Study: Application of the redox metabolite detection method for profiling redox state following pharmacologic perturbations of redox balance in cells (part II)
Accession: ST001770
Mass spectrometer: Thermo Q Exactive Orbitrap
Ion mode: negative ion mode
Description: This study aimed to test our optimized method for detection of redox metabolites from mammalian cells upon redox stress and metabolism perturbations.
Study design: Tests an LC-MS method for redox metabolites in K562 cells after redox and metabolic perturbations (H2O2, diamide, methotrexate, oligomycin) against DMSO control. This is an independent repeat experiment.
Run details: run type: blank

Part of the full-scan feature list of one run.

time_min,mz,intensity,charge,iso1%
10.55,190.919,2.7e4,-,-
10.55,120.997,2.3e4,-,-
10.55,172.025,2.3e4,-,-
10.55,492.872,2.0e4,-,-
10.55,388.834,1.8e4,-,-
10.55,297.886,1.7e4,-,-
10.55,371.967,1.5e4,-,-
10.57,298.047,2.4e4,-,-
10.57,251.148,1.4e4,-,-
10.59,125.900,2.6e4,-,-
10.59,316.883,2.2e4,-,-
10.59,234.872,1.6e4,-,-
10.59,153.042,1.5e4,-,-
10.59,132.030,1.4e4,-,-
10.59,292.966,1.4e4,-,-
10.62,130.051,2.7e4,-,-
10.62,139.077,2.4e4,-,-
10.62,197.097,2.3e4,-,-
10.62,138.942,2.3e4,-,-
10.62,197.118,2.1e4,-,-
10.62,232.937,1.9e4,-,-
10.62,197.155,1.9e4,-,-
10.62,232.925,1.9e4,-,-
10.62,114.936,1.9e4,-,-
10.62,386.838,1.7e4,-,-
10.62,342.873,1.7e4,-,-
10.62,313.165,1.3e4,-,-
10.66,114.020,2.5e4,-,-
10.66,429.034,2.5e4,-,-
10.66,134.973,2.2e4,-,-
10.66,414.846,2.2e4,-,-
10.66,256.915,1.9e4,-,-
10.66,239.949,1.7e4,-,-
10.66,500.816,1.7e4,-,-
10.66,330.010,1.5e4,-,-
10.66,130.087,1.3e4,-,-
10.66,231.176,1.3e4,-,-
10.70,166.051,3.0e4,-,-
10.70,116.080,2.9e4,-,-
10.70,242.176,2.6e4,-,-
10.70,145.087,2.6e4,-,-
10.70,170.102,2.2e4,-,-
10.70,238.870,2.0e4,3,58
10.70,330.872,1.5e4,-,-
10.70,123.045,1.5e4,-,-
10.70,411.959,1.4e4,-,-
10.70,231.006,1.4e4,-,-
10.73,112.999,2.5e4,-,-
10.73,93.001,2.2e4,-,-
10.73,158.976,2.2e4,-,-
10.73,105.056,2.1e4,-,-
10.73,170.082,2.1e4,-,-
10.73,328.888,2.0e4,-,-
10.73,416.842,1.9e4,-,-
10.73,116.035,1.8e4,-,-
10.73,186.115,1.8e4,-,-
10.73,278.941,1.7e4,-,-
10.73,410.837,1.7e4,-,-
10.73,80.012,1.5e4,-,-
10.77,182.964,2.3e4,-,-
10.77,93.018,2.1e4,-,-
10.77,322.863,1.9e4,-,-
10.77,187.061,1.9e4,-,-
10.77,332.897,1.6e4,-,-
10.77,313.903,1.6e4,-,-
10.77,211.911,1.6e4,-,-
10.77,328.169,1.5e4,-,-
10.77,255.919,1.5e4,-,-
10.77,315.886,1.4e4,-,-
10.77,251.016,1.4e4,-,-
10.77,180.067,1.4e4,-,-
10.81,142.963,2.8e4,-,-
10.81,134.961,2.4e4,-,-
10.81,167.108,2.4e4,-,-
10.81,119.050,2.0e4,-,-
10.81,156.067,1.8e4,-,-
10.81,197.155,1.5e4,-,-
10.81,368.870,1.3e4,-,-
10.84,152.984,2.6e4,-,-
10.84,163.040,2.3e4,-,-
10.84,492.872,2.3e4,-,-
10.84,247.170,2.2e4,-,-
10.84,191.108,1.7e4,-,-
10.84,172.025,1.7e4,-,-
10.84,74.033,1.6e4,-,-
10.84,372.067,1.4e4,-,-
10.88,235.905,2.4e4,-,-
10.88,378.875,2.3e4,-,-
10.88,125.097,2.1e4,-,-
10.88,141.966,2.0e4,-,-
10.88,180.990,1.8e4,-,-
10.88,136.962,1.8e4,-,-
10.88,213.067,1.7e4,-,-
10.88,482.826,1.5e4,-,-
10.88,96.009,1.5e4,-,-
10.88,436.829,1.5e4,-,-
10.88,164.940,1.5e4,-,-
10.88,330.881,1.4e4,-,-
10.88,307.995,1.4e4,-,-
10.88,251.148,1.3e4,-,-
